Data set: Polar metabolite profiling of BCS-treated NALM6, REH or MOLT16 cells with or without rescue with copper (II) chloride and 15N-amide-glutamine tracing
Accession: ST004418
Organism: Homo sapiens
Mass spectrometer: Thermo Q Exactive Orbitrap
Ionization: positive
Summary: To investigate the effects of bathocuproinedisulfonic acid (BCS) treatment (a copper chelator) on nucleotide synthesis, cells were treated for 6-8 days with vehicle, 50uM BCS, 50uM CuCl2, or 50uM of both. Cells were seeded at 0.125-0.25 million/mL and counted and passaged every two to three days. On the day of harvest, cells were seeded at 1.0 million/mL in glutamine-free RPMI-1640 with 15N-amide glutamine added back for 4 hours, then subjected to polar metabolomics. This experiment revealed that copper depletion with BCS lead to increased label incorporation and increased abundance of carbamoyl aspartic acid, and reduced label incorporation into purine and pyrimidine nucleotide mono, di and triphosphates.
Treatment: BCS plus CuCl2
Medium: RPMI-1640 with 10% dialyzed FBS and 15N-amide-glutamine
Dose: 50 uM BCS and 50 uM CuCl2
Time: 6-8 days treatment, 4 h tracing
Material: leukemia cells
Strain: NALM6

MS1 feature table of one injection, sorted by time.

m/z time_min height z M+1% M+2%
224.076 8.09 1.2e5 - - -
352.319 8.09 9.9e4 - - -
189.196 8.09 9.0e4 - - -
118.050 8.09 8.6e4 - - -
242.175 8.09 7.5e4 - - -
247.128 8.12 7.4e5 - - -
228.195 8.12 7.3e5 - - -
810.129 8.12 5.4e5 1 30 40
215.055 8.12 4.1e5 - - -
304.112 8.12 3.4e5 - - -
154.044 8.12 1.6e5 - - -
422.031 8.12 1.4e5 - - -
175.090 8.12 9.4e4 - - -
205.191 8.12 9.3e4 - - -
151.030 8.12 7.7e4 - - -
256.044 8.14 9.2e5 1 15 -
402.092 8.14 1.8e5 - - -
386.048 8.14 1.4e5 - - -
246.096 8.14 1.0e5 - - -
331.112 8.14 9.6e4 - - -
832.109 8.14 9.0e4 - - -
230.065 8.17 6.4e5 - - -
375.082 8.17 3.8e5 - - -
307.038 8.17 3.6e5 - - -
192.039 8.17 2.2e5 - - -
280.114 8.17 2.0e5 - - -
397.064 8.17 1.8e5 - - -
229.062 8.17 1.5e5 - - -
281.042 8.17 1.2e5 - - -
433.090 8.17 8.4e4 - - -
384.091 8.19 3.0e5 - - -
788.610 8.19 2.2e5 - - -
278.026 8.19 1.9e5 - - -
181.060 8.19 1.9e5 - - -
111.055 8.19 1.8e5 - - -
301.101 8.19 1.7e5 - - -
233.084 8.19 1.7e5 - - -
288.083 8.19 1.2e5 - - -
130.159 8.19 1.1e5 - - -
281.139 8.19 9.6e4 - - -
172.141 8.19 9.3e4 - - -
95.024 8.19 9.2e4 - - -
108.032 8.19 9.1e4 - - -
230.174 8.19 8.8e4 - - -
123.055 8.22 8.6e5 - - -
204.064 8.22 7.5e5 - - -
149.035 8.22 6.0e5 - - -
109.040 8.22 3.7e5 - - -
186.053 8.22 3.4e5 - - -
359.037 8.22 2.9e5 - - -
280.101 8.22 2.3e5 - - -
178.035 8.22 1.9e5 - - -
444.378 8.22 1.8e5 - - -
168.042 8.22 1.4e5 - - -
163.133 8.22 1.4e5 - - -
128.143 8.22 1.1e5 - - -
349.122 8.22 1.1e5 - - -
209.003 8.22 1.1e5 - - -
279.117 8.22 8.5e4 - - -
248.076 8.24 6.4e5 - - -
260.075 8.24 5.0e5 - - -
216.050 8.24 4.8e5 - - -
204.086 8.24 4.1e5 - - -
169.061 8.24 2.6e5 - - -
295.112 8.24 2.5e5 - - -
241.022 8.24 1.5e5 - - -
138.032 8.24 1.4e5 - - -
393.101 8.24 1.2e5 - - -
160.133 8.24 1.2e5 - - -
164.143 8.24 9.7e4 - - -
208.169 8.24 9.4e4 - - -
322.112 8.24 9.0e4 - - -
228.232 8.24 8.6e4 - - -
235.092 8.27 8.4e5 - - -
347.087 8.27 4.9e5 - - -
243.047 8.27 4.5e5 - - -
262.102 8.27 2.8e5 - - -
290.098 8.27 1.9e5 - - -
151.050 8.27 1.8e5 - - -
264.107 8.27 1.7e5 - - -
361.207 8.27 1.7e5 - - -
377.117 8.27 1.3e5 - - -
229.199 8.27 1.1e5 - - -
361.053 8.27 1.1e5 - - -
375.101 8.27 8.6e4 - - -
269.038 8.29 5.9e5 - - -
438.099 8.29 4.7e5 - - -
500.105 8.29 3.5e5 - - -
236.149 8.29 3.0e5 - - -
88.039 8.29 2.1e5 - - -
306.013 8.29 1.7e5 - - -
313.142 8.29 1.2e5 - - -
240.050 8.29 1.2e5 - - -
789.613 8.29 1.2e5 - - -
155.034 8.29 1.1e5 - - -
472.238 8.29 1.0e5 - - -
277.073 8.29 9.2e4 - - -
305.000 8.34 5.0e5 - - -
326.087 8.34 4.4e5 - - -
199.072 8.34 3.8e5 - - -
333.059 8.34 2.5e5 - - -
168.077 8.34 2.4e5 - - -
177.088 8.34 2.2e5 - - -
471.113 8.34 1.9e5 - - -
502.121 8.34 1.5e5 - - -
361.086 8.34 1.4e5 - - -
786.595 8.34 1.3e5 - - -
123.100 8.34 1.3e5 - - -
514.055 8.34 1.2e5 - - -
173.021 8.34 1.2e5 - - -
499.109 8.34 9.9e4 - - -
139.123 8.34 9.7e4 - - -
163.050 8.34 8.7e4 - - -
180.087 8.36 9.1e5 - - -
303.048 8.36 7.7e5 - - -
472.109 8.36 7.4e5 - - -
84.044 8.36 6.7e5 - - -
298.092 8.36 6.4e5 - - -
143.045 8.36 6.1e5 - - -
331.043 8.36 5.8e5 - - -
399.086 8.36 5.3e5 - - -
296.130 8.36 4.4e5 - - -
315.079 8.36 3.3e5 - - -
172.061 8.36 3.2e5 - - -
344.993 8.36 2.2e5 - - -
302.051 8.36 1.9e5 - - -
325.029 8.36 1.9e5 - - -
322.007 8.36 1.7e5 - - -
330.046 8.36 1.6e5 - - -
362.107 8.36 1.6e5 - - -
291.117 8.36 1.4e5 - - -
177.051 8.36 1.4e5 - - -
332.074 8.36 1.4e5 - - -
297.097 8.36 1.3e5 - - -
325.091 8.36 1.2e5 - - -
125.035 8.36 1.1e5 - - -
190.071 8.39 7.4e5 - - -
666.130 8.39 4.9e5 1 29 -
305.096 8.39 4.2e5 - - -
249.060 8.39 2.4e5 - - -
285.070 8.39 2.2e5 - - -
231.049 8.39 1.5e5 - - -
247.139 8.39 1.3e5 - - -
128.071 8.39 1.3e5 - - -
200.184 8.39 1.3e5 - - -
328.103 8.39 1.2e5 - - -
214.071 8.41 6.0e5 - - -
354.082 8.41 5.5e5 - - -
192.062 8.41 4.1e5 - - -
760.578 8.41 3.6e5 - - -
227.183 8.41 1.9e5 - - -
262.999 8.41 1.2e5 - - -
236.014 8.44 3.6e5 - - -
251.095 8.44 2.7e5 - - -
230.006 8.44 1.3e5 - - -
332.061 8.44 1.2e5 - - -
192.036 8.44 9.9e4 - - -
188.092 8.44 8.6e4 - - -
261.071 8.46 5.5e5 - - -
239.066 8.46 3.4e5 - - -
216.086 8.46 3.2e5 - - -
227.102 8.46 2.5e5 - - -
358.053 8.46 2.2e5 - - -
335.107 8.46 2.0e5 - - -
357.080 8.46 2.0e5 - - -
259.091 8.46 1.4e5 - - -
124.039 8.46 1.3e5 - - -
463.119 8.46 1.2e5 - - -
262.091 8.48 5.3e5 - - -
204.050 8.48 4.7e5 - - -
397.072 8.48 4.2e5 - - -
234.097 8.48 3.9e5 - - -
333.091 8.48 3.2e5 - - -
322.104 8.48 3.2e5 - - -
320.096 8.48 3.1e5 - - -
277.128 8.48 2.0e5 - - -
349.074 8.48 1.7e5 - - -
245.112 8.48 1.6e5 - - -
349.086 8.48 1.6e5 - - -
163.071 8.48 1.5e5 - - -
407.020 8.48 1.4e5 - - -
288.070 8.51 8.0e5 - - -
291.051 8.51 6.8e5 - - -
234.060 8.51 4.6e5 - - -
195.061 8.51 4.5e5 - - -
359.071 8.51 4.3e5 - - -
277.102 8.51 4.0e5 - - -
234.076 8.51 3.7e5 - - -
372.138 8.51 3.7e5 - - -
321.091 8.51 3.4e5 - - -
140.034 8.51 3.4e5 - - -
319.019 8.51 3.2e5 - - -
171.040 8.51 2.6e5 - - -
193.047 8.51 2.5e5 - - -
213.087 8.51 2.3e5 - - -
270.060 8.51 2.2e5 - - -
482.094 8.51 2.1e5 - - -
147.077 8.51 2.0e5 - - -
112.039 8.51 1.9e5 - - -
200.017 8.51 1.6e5 - - -
383.091 8.51 1.3e5 - - -
241.082 8.51 1.2e5 - - -
245.193 8.51 9.5e4 - - -
142.050 8.53 6.8e5 - - -
246.060 8.53 6.3e5 - - -
313.032 8.53 4.9e5 - - -
308.077 8.53 4.4e5 - - -
357.072 8.53 4.2e5 - - -
336.072 8.53 3.9e5 - - -
341.027 8.53 3.6e5 - - -
192.058 8.53 3.3e5 - - -
147.040 8.53 3.3e5 - - -
158.045 8.53 3.2e5 - - -
201.051 8.53 2.9e5 - - -
160.024 8.53 2.8e5 - - -
196.073 8.53 2.5e5 - - -
324.091 8.53 2.4e5 - - -
183.077 8.53 2.4e5 - - -
271.042 8.53 2.3e5 - - -
290.055 8.53 2.2e5 - - -
337.075 8.53 2.1e5 - - -
230.113 8.53 2.1e5 - - -
285.093 8.53 2.1e5 - - -
244.081 8.53 2.0e5 - - -
407.080 8.53 2.0e5 - - -
291.081 8.53 2.0e5 - - -
256.263 8.53 1.9e5 - - -
232.092 8.53 1.8e5 - - -
274.053 8.53 1.7e5 - - -
433.091 8.53 1.7e5 - - -
224.016 8.53 1.6e5 - - -
182.045 8.53 1.6e5 - - -
345.060 8.53 1.5e5 - - -
244.042 8.53 1.5e5 - - -
680.474 8.53 1.5e5 - - -
312.036 8.53 1.5e5 - - -
231.061 8.53 1.4e5 - - -
72.044 8.53 1.3e5 - - -
243.060 8.53 1.3e5 - - -
464.083 8.56 8.1e5 - - -
231.097 8.56 8.0e5 - - -
208.081 8.56 7.3e5 - - -
337.030 8.56 7.3e5 1 15 -
368.038 8.56 4.5e5 - - -
258.059 8.56 3.8e5 - - -
144.029 8.56 3.8e5 - - -
316.062 8.56 3.5e5 - - -
386.048 8.56 3.3e5 - - -
401.067 8.56 3.1e5 - - -
227.066 8.56 3.1e5 - - -
319.045 8.56 3.0e5 - - -
345.041 8.56 3.0e5 - - -
463.087 8.56 2.5e5 - - -
363.083 8.56 2.4e5 - - -
272.039 8.56 2.4e5 - - -
200.056 8.56 2.3e5 - - -
229.042 8.56 2.2e5 - - -
468.042 8.56 2.2e5 - - -
308.096 8.56 2.0e5 - - -
373.103 8.56 2.0e5 - - -
338.340 8.56 1.9e5 - - -
419.004 8.56 1.7e5 - - -
113.023 8.56 1.7e5 - - -
284.293 8.56 1.6e5 - - -
454.119 8.56 1.6e5 - - -
251.051 8.56 1.5e5 - - -
379.086 8.56 1.4e5 - - -
173.045 8.56 1.3e5 - - -
323.079 8.56 1.3e5 - - -
350.106 8.56 1.1e5 - - -
264.070 8.58 7.2e5 - - -
369.021 8.58 7.0e5 - - -
364.067 8.58 6.9e5 - - -
318.080 8.58 6.8e5 - - -
346.056 8.58 6.2e5 - - -
175.071 8.58 5.6e5 - - -
291.067 8.58 4.8e5 - - -
176.055 8.58 4.3e5 - - -
306.080 8.58 4.1e5 - - -
218.066 8.58 4.0e5 - - -
401.212 8.58 3.8e5 - - -
314.083 8.58 3.6e5 - - -
301.052 8.58 3.3e5 - - -
191.103 8.58 3.3e5 - - -
315.068 8.58 3.2e5 - - -
118.050 8.58 3.2e5 - - -
354.101 8.58 3.0e5 - - -
180.050 8.58 3.0e5 - - -
347.040 8.58 2.9e5 - - -
265.102 8.58 2.3e5 - - -
186.040 8.58 2.2e5 - - -
387.032 8.58 2.2e5 - - -
334.075 8.58 2.1e5 - - -
359.057 8.58 2.0e5 - - -
284.096 8.58 2.0e5 - - -
414.047 8.58 2.0e5 - - -
185.045 8.58 2.0e5 - - -
392.117 8.58 1.8e5 - - -
378.101 8.58 1.8e5 - - -
248.016 8.58 1.8e5 - - -
233.026 8.58 1.8e5 - - -
273.057 8.58 1.7e5 - - -
294.100 8.58 1.7e5 - - -
143.034 8.58 1.7e5 - - -
406.132 8.58 1.6e5 - - -
663.451 8.58 1.5e5 - - -
266.086 8.61 8.1e5 - - -
268.102 8.61 6.9e5 - - -
244.190 8.61 6.7e5 - - -
184.024 8.61 6.2e5 - - -
206.102 8.61 5.8e5 - - -
274.091 8.61 5.5e5 - - -
501.053 8.61 4.9e5 - - -
157.013 8.61 3.8e5 - - -
189.051 8.61 3.3e5 - - -
223.092 8.61 3.2e5 - - -
129.018 8.61 3.1e5 - - -
395.045 8.61 2.8e5 - - -
167.034 8.61 2.3e5 - - -
146.048 8.61 2.1e5 - - -
207.061 8.61 2.1e5 - - -
139.003 8.61 2.1e5 - - -
286.053 8.61 2.0e5 - - -
352.086 8.61 1.8e5 - - -
222.061 8.61 1.7e5 - - -
312.091 8.61 1.7e5 - - -
323.107 8.61 1.6e5 - - -
149.071 8.61 1.6e5 - - -
228.049 8.61 1.5e5 - - -
415.081 8.61 1.4e5 - - -
361.075 8.61 1.3e5 - - -
499.056 8.63 7.5e5 - - -
319.063 8.63 7.3e5 - - -
342.042 8.63 7.1e5 - - -
177.043 8.63 6.9e5 - - -
179.041 8.63 6.6e5 - - -
347.057 8.63 6.3e5 - - -
285.046 8.63 5.4e5 - - -
391.052 8.63 5.3e5 - - -
497.059 8.63 5.2e5 - - -
393.049 8.63 4.5e5 - - -
132.059 8.63 4.4e5 - - -
128.034 8.63 4.3e5 - - -
721.050 8.63 3.9e5 - - -
442.058 8.63 3.4e5 - - -
283.048 8.63 3.2e5 - - -
287.043 8.63 2.7e5 - - -
396.111 8.63 2.2e5 - - -
342.101 8.63 2.1e5 - - -
503.051 8.63 2.0e5 - - -
761.581 8.63 1.9e5 - - -
111.008 8.63 1.9e5 - - -
495.062 8.63 1.9e5 - - -
300.069 8.63 1.8e5 - - -
660.061 8.63 1.8e5 - - -
137.071 8.63 1.8e5 - - -
658.063 8.63 1.6e5 - - -
155.034 8.63 1.6e5 - - -
236.998 8.63 1.6e5 - - -
279.070 8.63 1.5e5 - - -
295.112 8.63 1.4e5 - - -
448.049 8.66 7.7e5 - - -
349.122 8.66 5.6e5 - - -
707.071 8.66 5.3e5 - - -
133.073 8.66 5.1e5 - - -
375.197 8.66 4.3e5 - - -
239.138 8.66 3.9e5 - - -
261.060 8.66 3.1e5 - - -
332.094 8.66 3.1e5 - - -
221.113 8.66 2.7e5 - - -
174.998 8.66 2.6e5 - - -
170.045 8.66 2.6e5 - - -
375.090 8.66 2.5e5 - - -
389.054 8.66 2.4e5 - - -
410.072 8.66 2.3e5 - - -
450.046 8.66 2.1e5 - - -
332.145 8.66 1.9e5 - - -
181.038 8.66 1.7e5 - - -
128.071 8.66 1.3e5 - - -
227.055 8.66 1.1e5 - - -
411.119 8.68 8.9e5 - - -
197.056 8.68 6.4e5 - - -
310.111 8.68 4.5e5 - - -
124.073 8.68 4.3e5 - - -
311.107 8.68 2.9e5 - - -
213.048 8.68 2.8e5 - - -
382.133 8.68 2.5e5 - - -
173.201 8.68 2.5e5 - - -
158.165 8.68 2.2e5 - - -
212.165 8.68 2.0e5 - - -
150.027 8.68 2.0e5 - - -
721.502 8.68 1.9e5 - - -
330.080 8.68 1.5e5 - - -
204.064 8.68 1.5e5 - - -
388.113 8.68 1.3e5 - - -
133.063 8.70 3.9e5 - - -
306.262 8.70 3.6e5 - - -
241.022 8.70 2.0e5 - - -
301.102 8.70 1.9e5 - - -
111.092 8.70 1.7e5 - - -
